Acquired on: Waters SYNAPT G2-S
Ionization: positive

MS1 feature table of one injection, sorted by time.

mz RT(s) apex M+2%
269.107 501 4.8e2 -
908.213 501 4.8e2 -
906.211 502 6.4e2 -
237.059 502 4.2e2 -
118.000 502 3.8e2 -
150.024 502 5.4e2 -
238.104 502 4.3e2 -
873.223 502 4.1e2 -
364.176 502 6.6e2 -
384.249 502 3.8e2 -
87.092 502 4.7e2 -
612.155 502 4.1e2 -
834.202 503 7.8e2 20
906.219 503 6.9e2 -
687.169 503 5.4e2 -
132.016 503 4.8e2 -
347.171 503 5.0e2 -
435.060 503 3.8e2 -
389.208 504 4.3e2 -
459.459 504 4.1e2 -
298.171 504 3.8e2 -
253.024 507 4.0e2 -
341.211 507 3.9e2 -
471.073 508 5.0e2 -
760.176 508 5.0e2 -
345.330 508 3.9e2 -
281.147 508 4.2e2 -
311.037 508 4.2e2 -
1055.247 508 3.9e2 -
511.064 509 5.1e2 -
341.208 509 4.8e2 -
611.157 509 4.6e2 -
610.162 509 4.6e2 -
418.051 509 4.8e2 -
427.063 509 7.2e2 -
238.019 509 5.9e2 -
833.202 510 7.5e2 -
334.326 510 6.6e2 -
216.212 510 6.4e2 -
906.207 510 4.9e2 -
409.050 510 4.2e2 -
161.047 510 4.7e2 -
435.056 510 3.7e2 -
163.039 511 7.8e2 -
223.074 511 4.4e2 -
156.146 511 4.4e2 -
536.142 512 5.7e2 -
761.181 512 5.5e2 -
527.041 512 4.6e2 -
259.253 512 5.8e2 -
263.051 513 4.4e2 -
337.089 513 7.1e2 -
687.173 513 6.0e2 -
445.078 513 5.2e2 -
1023.257 513 4.1e2 -
471.073 513 3.8e2 -
136.009 513 6.1e2 -
132.015 513 4.8e2 -
486.479 513 4.2e2 -
982.230 513 5.0e2 -
255.027 513 4.8e2 -
265.042 514 5.2e2 -
237.055 514 7.2e2 -
908.215 514 6.3e2 -
252.109 514 5.5e2 -
113.106 515 6.3e2 -
150.025 515 4.3e2 -
262.054 515 8.0e2 -
250.071 515 6.7e2 -
134.024 515 4.8e2 -
761.188 515 4.1e2 -
240.262 515 3.9e2 -
77.005 515 3.8e2 -
435.058 518 4.9e2 -
547.136 518 4.3e2 -
759.195 518 4.2e2 -
834.197 521 8.3e2 -
147.044 521 6.6e2 -
156.959 521 4.2e2 -
527.037 521 4.0e2 -
981.233 521 4.5e2 -
278.710 521 4.0e2 -
684.161 521 4.0e2 -
337.081 521 6.3e2 -
251.016 521 4.8e2 -
350.103 522 4.3e2 -
136.007 522 5.2e2 -
239.014 522 4.1e2 -
190.198 523 6.7e2 -
610.152 523 5.3e2 -
338.163 523 4.9e2 -
136.009 523 7.9e2 -
445.075 523 6.0e2 -
132.016 523 5.2e2 -
178.056 523 4.3e2 -
908.225 523 4.1e2 -
427.065 524 6.3e2 -
62.990 524 5.4e2 -
686.177 524 6.5e2 -
265.195 524 5.0e2 -
212.133 525 7.6e2 -
364.174 525 4.8e2 -
161.048 525 4.7e2 -
980.227 525 4.3e2 -
130.132 526 6.9e2 -
173.059 526 6.3e2 -
367.228 526 4.3e2 -
361.081 526 7.9e2 -
686.160 528 4.3e2 -
265.042 528 6.4e2 -
527.043 528 6.0e2 -
345.330 528 4.9e2 -
907.224 528 4.2e2 -
237.058 528 4.1e2 -
280.111 528 4.8e2 -
131.050 528 3.9e2 -
161.048 529 7.4e2 -
363.192 529 4.3e2 -
908.224 530 4.1e2 -
527.038 530 3.7e2 -
145.029 531 5.5e2 -
147.044 531 7.0e2 -
906.218 533 7.0e2 -
173.172 534 5.0e2 -
214.248 534 3.7e2 -
834.200 534 5.9e2 -
132.014 534 5.1e2 -
150.023 535 5.1e2 -
219.081 535 4.5e2 -
137.005 535 4.6e2 -
350.104 535 4.1e2 -
760.173 536 4.0e2 -
305.293 536 5.2e2 -
455.098 538 4.7e2 -
254.102 538 3.7e2 -
311.037 539 4.2e2 -
295.122 539 5.1e2 -
527.044 540 4.6e2 -
547.138 540 3.8e2 -
686.168 540 6.5e2 -
132.014 540 5.3e2 -
906.223 540 5.1e2 -
255.027 540 5.1e2 -
445.078 540 4.6e2 -
908.214 540 4.1e2 -
435.055 540 3.9e2 -
759.194 541 6.4e2 -
237.059 542 6.3e2 -
832.189 542 3.8e2 -
760.192 542 6.5e2 -
429.105 542 6.1e2 -
980.229 542 4.9e2 -
445.071 542 6.1e2 -
161.060 542 4.4e2 -
101.004 542 6.8e2 -
418.050 542 6.2e2 -
486.482 542 5.8e2 -
62.991 542 4.9e2 -
139.999 543 7.6e2 -
233.077 543 4.9e2 -
761.188 543 5.3e2 -
409.050 543 5.0e2 -
132.017 543 3.9e2 -
219.008 544 7.5e2 -
322.170 544 4.7e2 -
316.271 544 4.1e2 -
445.074 544 5.7e2 -
611.158 544 4.7e2 -
834.193 547 4.1e2 -
527.043 548 3.9e2 -
117.998 548 3.8e2 -
134.024 549 4.2e2 -
428.061 549 4.2e2 -
347.172 549 3.9e2 -
455.099 549 5.0e2 -
319.317 549 5.0e2 -
161.049 549 4.8e2 -
381.125 549 3.8e2 -
265.191 549 4.0e2 -
367.223 550 5.9e2 -
547.140 550 5.1e2 -
445.079 550 4.3e2 -
445.072 550 5.8e2 -
761.180 550 5.1e2 -
147.046 550 4.2e2 -
276.275 550 3.7e2 -
216.214 551 3.7e2 -
427.068 551 5.5e2 -
190.200 551 5.1e2 -
337.087 552 8.3e2 -
136.009 552 6.4e2 -
384.248 552 5.6e2 -
347.168 552 4.9e2 -
909.211 552 4.6e2 -
305.291 552 3.8e2 -
360.085 552 3.7e2 -
411.094 552 7.0e2 -
259.252 552 6.4e2 -
338.162 552 5.1e2 -
362.357 552 4.8e2 -
